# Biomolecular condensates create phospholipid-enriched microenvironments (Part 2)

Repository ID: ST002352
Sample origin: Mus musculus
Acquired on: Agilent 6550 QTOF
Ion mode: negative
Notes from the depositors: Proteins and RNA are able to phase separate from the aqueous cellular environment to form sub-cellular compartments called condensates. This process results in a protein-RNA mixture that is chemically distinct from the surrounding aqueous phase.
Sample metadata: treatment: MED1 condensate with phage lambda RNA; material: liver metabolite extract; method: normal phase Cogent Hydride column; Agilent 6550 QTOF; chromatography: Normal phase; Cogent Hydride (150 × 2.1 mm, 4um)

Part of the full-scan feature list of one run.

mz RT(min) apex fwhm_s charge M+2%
102.975 0.16 7.0e4 30 - -
342.000 0.59 2.4e6 4 1 -
340.001 0.59 1.7e6 6 1 -
267.015 0.59 1.0e6 5 1 -
346.000 0.59 9.5e5 4 1 -
660.043 0.59 5.4e5 3 1 -
688.997 0.59 3.7e5 3 - -
631.089 0.59 2.9e5 3 1 -
359.991 0.59 1.6e5 6 - -
338.007 0.59 8.6e4 10 - -
300.007 0.59 8.1e4 9 - -
103.920 0.59 8.0e4 3 - -
417.073 0.61 1.1e6 15 1 4
317.047 0.61 9.7e5 6 1 -
253.000 0.61 8.8e5 6 1 -
252.015 0.61 8.1e5 7 - -
435.083 0.61 2.1e5 14 1 -
326.031 0.61 1.9e5 12 1 -
607.131 0.61 1.9e5 7 1 -
449.099 0.61 1.9e5 15 1 -
223.025 0.61 1.7e5 5 - -
125.996 0.61 1.5e5 6 - -
165.020 0.61 1.4e5 13 - -
104.002 0.61 1.1e5 5 - -
234.006 0.61 9.7e4 10 - -
433.068 0.61 9.1e4 12 - -
285.991 0.61 7.9e4 13 - -
461.965 0.61 7.0e4 5 - -
164.036 0.61 6.8e4 13 - -
335.048 0.61 6.5e4 9 - -
208.025 0.61 6.3e4 8 - -
82.006 0.61 6.0e4 5 - -
209.009 0.61 6.0e4 11 - -
281.030 0.61 5.1e4 10 - -
418.029 0.61 5.0e4 13 - -
347.067 0.61 4.8e4 11 - -
373.083 0.61 4.7e4 15 - -
333.035 0.61 4.6e4 11 - -
324.032 0.61 4.5e4 14 - -
389.077 0.61 4.4e4 13 - -
219.488 0.62 4.4e5 13 2 -
477.938 0.62 9.9e4 9 - -
394.988 0.62 8.7e4 15 - -
350.997 0.62 8.5e4 12 - -
94.981 0.62 5.3e4 16 - -
191.020 0.62 4.6e4 15 - -
59.013 0.64 9.2e5 17 - -
194.906 0.66 3.1e5 15 - -
313.065 0.66 1.3e5 14 1 -
162.983 0.66 1.1e5 18 - -
118.993 0.66 7.7e4 18 - -
555.915 0.66 5.9e4 14 - -
145.039 0.67 5.8e5 16 - -
123.044 0.67 1.2e5 16 - -
100.934 0.67 9.2e4 17 - -
171.139 0.67 6.2e4 14 - -
192.990 0.67 5.2e4 18 - -
195.906 0.67 5.2e4 13 - -
199.171 0.69 4.9e4 14 - -
255.233 0.70 1.8e5 15 1 -
155.002 0.70 1.6e5 17 - -
130.946 0.70 1.4e5 17 - -
174.955 0.70 6.4e4 14 - -
132.924 0.70 6.1e4 17 - -
276.994 0.70 5.2e4 18 - -
213.186 0.70 4.5e4 14 - -
115.921 0.72 2.1e5 17 - -
283.264 0.72 1.4e5 16 1 -
94.995 0.72 1.3e5 16 - -
158.940 0.72 1.1e5 18 - -
194.989 0.72 6.8e4 19 - -
130.993 0.72 6.5e4 19 - -
173.958 0.72 5.9e4 14 - -
138.985 0.72 5.7e4 19 - -
235.923 0.72 5.5e4 14 - -
241.217 0.72 5.0e4 14 - -
351.018 0.72 5.0e4 8 - -
227.202 0.72 5.0e4 16 - -
340.041 0.72 4.5e4 9 - -
232.925 0.74 4.4e6 15 - -
310.903 0.74 1.2e6 14 - -
292.946 0.74 6.1e5 15 1 14
233.925 0.74 6.0e5 15 - -
172.958 0.74 5.0e5 16 - -
294.890 0.74 3.0e5 14 - -
391.009 0.74 2.3e5 15 1 -
312.900 0.74 1.9e5 14 1 -
154.948 0.74 1.0e5 16 - -
431.088 0.74 9.4e4 15 - -
334.064 0.74 8.8e4 16 - -
157.124 0.74 5.9e4 14 - -
114.934 0.74 5.8e4 16 - -
185.155 0.74 4.9e4 14 - -
99.009 0.74 4.4e4 16 - -
248.974 0.76 3.0e6 17 - -
116.929 0.76 1.1e6 16 - -
234.923 0.76 4.7e5 15 - -
336.899 0.76 3.7e5 13 1 15
370.869 0.76 3.5e5 13 1 21
311.902 0.76 2.3e5 14 - -
144.992 0.76 1.7e5 19 - -
117.929 0.76 1.3e5 16 - -
258.921 0.76 1.2e5 13 - -
246.940 0.76 1.1e5 15 - -
416.088 0.76 5.5e4 12 - -
269.249 0.76 5.0e4 16 - -
412.825 0.76 4.6e4 11 - -
297.280 0.76 4.4e4 12 - -
292.892 0.77 2.0e6 14 - -
293.892 0.77 3.5e5 15 - -
335.902 0.77 8.7e4 13 - -
352.858 0.77 8.3e4 12 1 -
88.004 0.77 4.8e4 16 - -
295.889 0.77 4.4e4 13 - -
291.084 0.79 6.3e6 15 1 2
305.100 0.79 1.2e6 14 1 -
262.069 0.79 6.2e5 14 1 -
329.039 0.79 2.5e5 15 1 -
290.099 0.79 1.5e5 15 - -
430.835 0.79 8.7e4 12 1 28
207.995 0.79 8.2e4 5 - -
39.004 0.79 7.5e4 16 - -
405.022 0.79 6.2e4 14 1 -
159.066 0.79 5.5e4 14 - -
143.108 0.79 5.5e4 14 - -
220.989 0.79 5.1e4 21 - -
273.073 0.79 4.4e4 12 - -
228.011 0.80 1.1e5 5 - -
199.998 0.80 8.0e4 5 - -
145.540 0.80 7.9e4 16 - -
248.081 0.82 1.6e5 5 - -
321.044 0.84 6.9e5 5 1 -
421.227 0.84 4.8e5 5 1 -
293.179 0.84 4.4e5 5 1 -
349.003 0.84 1.2e5 6 1 -
351.221 0.84 9.7e4 6 - -
465.304 0.84 8.3e4 4 - -
298.945 0.85 2.0e7 8 1 5
339.201 0.85 5.3e6 6 1 5
265.149 0.85 3.1e6 5 1 4
435.958 0.85 8.9e5 6 1 9
489.277 0.85 3.7e5 8 1 -
417.210 0.85 3.6e5 6 1 -
280.953 0.85 3.0e5 8 - -
98.949 0.85 2.9e5 6 - -
212.003 0.85 2.5e5 6 1 -
279.164 0.85 2.5e5 5 1 -
309.174 0.85 2.1e5 6 - -
323.188 0.85 1.5e5 6 - -
333.008 0.85 1.4e5 6 - -
353.210 0.85 1.4e5 5 - -
307.195 0.85 1.4e5 6 - -
337.204 0.85 1.3e5 6 - -
172.992 0.85 1.2e5 5 - -
187.007 0.85 1.1e5 5 - -
100.946 0.85 1.1e5 5 - -
381.234 0.85 7.6e4 5 - -
421.942 0.85 7.5e4 7 - -
201.023 0.85 6.9e4 5 - -
403.195 0.85 6.8e4 5 - -
499.149 0.85 6.3e4 5 - -
367.221 0.85 6.3e4 5 - -
485.134 0.85 6.2e4 9 - -
395.249 0.85 5.2e4 4 - -
311.170 0.87 9.3e6 7 1 4
325.185 0.87 8.9e6 6 1 5
297.154 0.87 2.6e6 7 1 -
617.275 0.87 2.6e5 11 1 11
631.291 0.87 1.8e5 11 1 -
425.109 0.87 1.3e5 7 1 -
188.984 0.87 1.2e5 19 - -
439.125 0.87 7.6e4 7 1 -
557.238 0.87 7.3e4 8 - -
574.243 0.87 6.4e4 8 - -
588.259 0.87 6.1e4 7 - -
82.954 0.87 5.9e4 9 - -
136.892 0.87 5.9e4 7 - -
603.259 0.89 2.7e5 10 1 11
411.094 0.89 1.4e5 8 1 -
589.245 0.89 7.6e4 24 1 -
397.078 0.89 4.5e4 9 - -
637.360 0.92 1.9e5 9 1 17
651.375 0.92 1.7e5 9 1 17
665.391 0.92 8.6e4 8 1 17
609.328 0.92 5.5e4 8 1 -
623.344 0.94 1.4e5 8 1 15
473.282 0.94 6.2e4 11 - -
254.982 0.97 2.1e5 11 1 7
61.988 0.99 8.8e5 14 - -
207.012 0.99 1.7e5 12 1 10
110.976 1.00 2.0e5 14 - -
162.914 1.00 1.0e5 10 - -
249.977 1.00 7.0e4 50 - -
168.990 1.00 7.0e4 63 - -
159.920 1.00 4.8e4 10 - -
133.992 1.02 1.1e6 9 1 5
161.914 1.02 9.0e5 9 - -
112.986 1.02 8.4e5 8 1 -
485.282 1.02 3.3e5 5 1 6
171.011 1.02 1.7e5 11 - -
